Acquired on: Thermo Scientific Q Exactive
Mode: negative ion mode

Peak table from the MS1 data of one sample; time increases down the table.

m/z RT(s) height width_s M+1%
867.017 903 5.3e5 2 -
144.024 903 5.0e5 4 -
592.492 903 3.3e5 3 -
576.998 903 3.2e5 2 -
181.034 903 1.7e5 5 -
657.497 903 5.8e5 13 -
633.537 903 5.0e5 6 -
741.003 903 4.3e5 3 -
674.496 903 4.0e5 12 -
693.975 903 3.2e5 2 -
171.138 903 2.2e5 2 -
255.232 903 1.3e5 3 -
944.507 903 4.7e5 2 -
727.478 903 3.9e5 2 -
696.988 903 3.8e5 2 -
709.978 903 3.3e5 6 -
143.107 903 3.2e5 15 -
809.483 903 2.6e5 3 -
82.003 904 7.9e5 3 -
703.010 904 5.9e5 3 -
821.503 904 5.1e5 3 -
908.519 904 4.6e5 2 -
780.502 904 4.6e5 18 74
701.022 904 4.5e5 2 -
764.026 904 3.4e5 2 -
673.027 904 3.0e5 5 -
292.003 904 2.5e5 54 -
972.982 904 1.8e5 6 -
699.000 904 1.4e5 8 -
124.001 904 6.6e5 54 -
862.504 904 5.1e5 2 -
892.025 904 4.9e5 2 -
905.011 904 3.4e5 9 -
592.028 904 3.3e5 3 -
987.010 904 2.8e5 2 -
196.994 904 2.7e5 6 -
949.520 904 1.5e5 5 -
113.993 904 1.1e5 2 -
365.964 904 5.7e5 6 -
756.498 904 5.5e5 3 -
662.008 904 5.4e5 1 52
505.766 904 1.1e5 4 -
718.045 904 5.1e5 9 -
715.497 904 4.5e5 3 -
608.990 904 4.3e5 1 -
122.022 904 3.8e5 7 -
209.999 904 3.0e5 6 -
817.009 904 1.5e5 2 -
604.515 905 5.0e5 4 -
879.962 905 2.4e5 5 -
783.024 905 1.6e5 2 -
550.613 905 7.8e5 3 -
537.016 905 6.1e5 14 -
920.000 905 5.9e5 21 -
908.018 905 5.7e5 6 -
646.017 905 4.7e5 5 -
645.474 905 2.5e5 4 -
448.967 905 1.3e5 2 -
674.996 905 1.2e5 2 -
674.537 905 7.2e5 5 -
120.016 905 3.7e5 4 -
714.424 905 1.8e5 5 -
577.548 905 1.6e5 12 -
554.039 906 7.2e5 6 -
551.436 906 6.7e5 2 -
563.012 906 4.4e5 5 -
118.041 906 1.5e5 4 -
554.014 906 1.5e5 3 -
903.506 907 4.2e5 2 -
149.055 907 1.6e5 2 -
616.998 907 1.4e5 5 -
728.020 907 5.8e5 7 -
633.544 907 4.9e5 8 -
757.543 907 3.6e5 5 -
728.521 907 1.5e5 2 -
949.018 907 4.3e5 2 -
887.030 907 3.6e5 5 -
364.978 907 2.2e5 6 -
797.501 908 6.1e5 2 -
390.000 908 3.7e5 6 -
699.001 908 3.4e5 2 -
180.041 908 3.2e5 5 -
675.038 908 3.1e5 3 -
347.020 908 3.0e5 6 -
850.484 908 2.6e5 6 -
532.981 908 1.6e5 5 -
89.024 908 1.5e5 6 -
221.030 908 1.3e5 2 -
115.076 908 3.2e5 4 -
690.993 908 2.2e5 2 -
962.550 908 1.8e5 6 -
844.962 908 1.7e5 5 -
196.994 908 1.7e5 4 -
839.546 908 3.5e5 7 -
798.544 908 3.0e5 6 -
750.979 908 1.8e5 6 -
116.928 908 1.6e5 3 -
897.498 909 4.1e5 53 -
128.004 909 2.8e5 4 -
551.448 909 8.2e5 6 -
963.050 909 6.9e5 13 -
851.025 909 6.5e5 3 -
306.198 909 3.5e5 5 -
633.494 909 3.2e5 3 -
388.274 909 3.0e5 7 -
744.013 909 7.7e5 2 55
826.014 909 5.9e5 9 -
575.494 909 5.5e5 3 -
604.515 909 5.4e5 5 -
662.008 909 5.2e5 4 -
180.037 909 2.9e5 5 -
785.013 910 7.7e5 2 -
921.547 910 3.9e5 4 -
242.965 910 3.2e5 1 -
908.517 910 2.9e5 2 -
282.974 910 1.2e5 2 -
82.003 910 5.3e5 2 -
619.018 910 5.2e5 9 -
703.512 910 3.4e5 2 -
305.857 910 2.0e5 8 -
85.595 910 1.3e5 9 -
814.018 910 1.0e5 2 -
122.022 910 3.9e5 2 -
715.650 910 3.4e5 5 -
374.004 910 3.2e5 4 -
757.042 911 6.9e5 5 -
920.503 911 3.3e5 3 -
986.009 911 7.7e5 11 40
687.019 911 7.0e5 2 -
714.433 911 3.3e5 5 -
791.980 911 3.2e5 3 -
826.515 911 3.0e5 2 -
632.531 911 4.5e5 5 -
880.546 911 4.3e5 4 -
364.978 911 3.5e5 4 -
526.987 912 4.2e5 2 -
944.005 912 4.9e5 5 76
949.519 912 3.2e5 2 -
509.988 912 2.9e5 3 -
882.049 912 1.8e5 6 -
97.026 912 1.7e5 4 -
226.027 912 1.5e5 2 -
142.075 912 4.1e5 2 -
118.041 912 1.4e5 2 -
703.010 913 5.4e5 3 -
322.000 913 4.3e5 8 -
691.186 913 3.1e5 4 -
143.107 913 3.1e5 4 -
504.995 913 2.9e5 2 -
810.023 913 7.5e5 4 -
282.974 913 2.7e5 3 -
209.999 913 2.7e5 3 -
528.985 913 1.7e5 3 -
694.003 913 1.6e5 2 -
977.018 913 3.1e5 2 -
651.009 913 3.0e5 2 -
727.479 913 2.9e5 2 -
732.014 914 4.2e5 3 38
659.000 914 3.8e5 3 -
856.975 914 3.1e5 2 -
576.998 914 3.0e5 4 -
928.031 914 2.9e5 5 -
717.014 914 1.4e5 3 -
144.024 914 4.3e5 5 -
905.009 914 4.0e5 2 -
686.476 914 3.7e5 1 -
569.006 914 3.6e5 5 -
974.028 914 3.3e5 2 -
673.026 914 3.3e5 1 -
809.482 914 3.3e5 2 -
817.008 914 3.2e5 6 -
388.272 914 1.5e5 4 -
895.017 914 6.2e5 5 -
568.009 914 6.0e5 6 -
650.012 914 5.3e5 5 -
633.537 914 3.9e5 3 -
961.004 914 2.8e5 3 -
306.196 914 1.6e5 7 -
118.041 914 1.5e5 2 -
879.962 914 1.3e5 2 -
616.496 915 5.3e5 3 -
846.029 915 3.8e5 5 -
836.977 915 3.1e5 5 -
592.027 915 3.0e5 2 -
128.004 915 2.7e5 4 -
764.027 915 2.6e5 2 -
715.646 915 2.3e5 3 -
792.483 915 1.6e5 2 -
800.047 915 1.5e5 4 -
494.994 915 1.5e5 2 -
798.545 915 1.1e5 3 -
644.974 915 7.4e5 6 45
635.013 915 5.2e5 6 -
754.973 915 4.0e5 6 -
155.032 915 3.2e5 4 -
313.104 915 2.6e5 3 -
899.009 915 2.2e5 3 -
203.033 915 1.3e5 4 -
510.024 915 7.5e5 10 -
404.003 915 7.3e5 6 -
